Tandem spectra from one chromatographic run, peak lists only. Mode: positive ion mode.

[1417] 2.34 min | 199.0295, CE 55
56.9656; I=173
70.0659; I=372
72.0816; I=104
74.0972; I=82
78.9977; I=81
97.0081; I=488
106.9924; I=89
121.0079; I=106
125.0028; I=162
125.0713; I=100
139.0183; I=127
148.0186; I=99
153.1022; I=94
156.9746; I=82
174.9851; I=999
175.9847; I=143
176.0136; I=485
194.0243; I=139

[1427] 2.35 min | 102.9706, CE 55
60.9873; I=88
78.9977; I=272
97.0081; I=999

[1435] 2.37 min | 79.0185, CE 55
50.0362; I=16
56.9656; I=999
58.2185; I=17
58.5054; I=56
58.7445; I=17
58.7620; I=17
60.9872; I=140
63.0680; I=19
67.5106; I=178
70.7608; I=20
74.3574; I=21
76.5158; I=154
79.0186; I=68
79.0216; I=28

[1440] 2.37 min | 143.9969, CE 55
60.9874; I=198
62.9299; I=529
78.9978; I=288
84.9577; I=136
84.9604; I=582
97.0082; I=999
105.0072; I=128
120.0240; I=756
121.9667; I=671
133.9954; I=131
138.0343; I=239
139.0181; I=249

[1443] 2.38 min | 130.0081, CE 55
60.9873; I=64
78.9977; I=249
88.1127; I=14
97.0081; I=999
102.0135; I=31
107.9506; I=11
120.0239; I=248
125.0029; I=16
130.0080; I=11

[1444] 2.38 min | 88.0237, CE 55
67.9525; I=483
70.0659; I=999

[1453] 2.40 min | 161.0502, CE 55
56.9656; I=33
78.9978; I=117
84.9603; I=59
97.0082; I=445
105.0704; I=37
106.9923; I=29
114.9711; I=92
118.0654; I=37
120.0240; I=132
125.0027; I=58
133.0079; I=79
133.0442; I=30
133.0654; I=30
138.0343; I=999
151.0004; I=107
151.0183; I=68
151.0546; I=39
161.0502; I=135

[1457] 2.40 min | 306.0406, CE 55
61.0115; I=206
78.9977; I=68
97.0082; I=430
120.0239; I=71
133.0079; I=764
151.0185; I=999
156.0240; I=83
174.0338; I=64
181.0111; I=350
187.0182; I=944
199.0218; I=87
205.0292; I=401
210.0342; I=126
210.1867; I=60
234.9708; I=152
235.0218; I=226
253.0320; I=74
283.0872; I=72

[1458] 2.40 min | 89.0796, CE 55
60.9586; I=88
61.0115; I=76
67.9525; I=183
68.9529; I=999
70.0659; I=51
72.0451; I=111
72.9380; I=73
87.0047; I=82
89.0797; I=994

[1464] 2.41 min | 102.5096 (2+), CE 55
60.9873; I=88
78.9977; I=302
97.0081; I=999
120.0239; I=200
143.0397; I=12

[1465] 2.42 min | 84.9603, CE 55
56.0503; I=29
56.9656; I=969
57.0343; I=13
67.0550; I=11
69.0343; I=14
71.9526; I=231
84.9604; I=999

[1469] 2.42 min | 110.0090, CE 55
55.0551; I=44
58.9743; I=26
67.0550; I=180
67.9525; I=56
68.9529; I=999
68.9828; I=49
78.9538; I=36
81.0707; I=83
82.0143; I=32
82.0659; I=71
86.9933; I=266
93.0707; I=37
100.0248; I=281
105.0038; I=759
106.0046; I=56

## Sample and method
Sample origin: Bacteroides thetaiotaomicron
Mass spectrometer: Thermo Q-Exactive HF
Strain: ATCC 29148
Material: microbial cells
Treatment: 13C-labelled inulin tracer
Method: Fmoc-derivatization-LC-HRMS
Time: 24 h
Sample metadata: sample source: Bacteroides thetaiotaomicron cells
Study: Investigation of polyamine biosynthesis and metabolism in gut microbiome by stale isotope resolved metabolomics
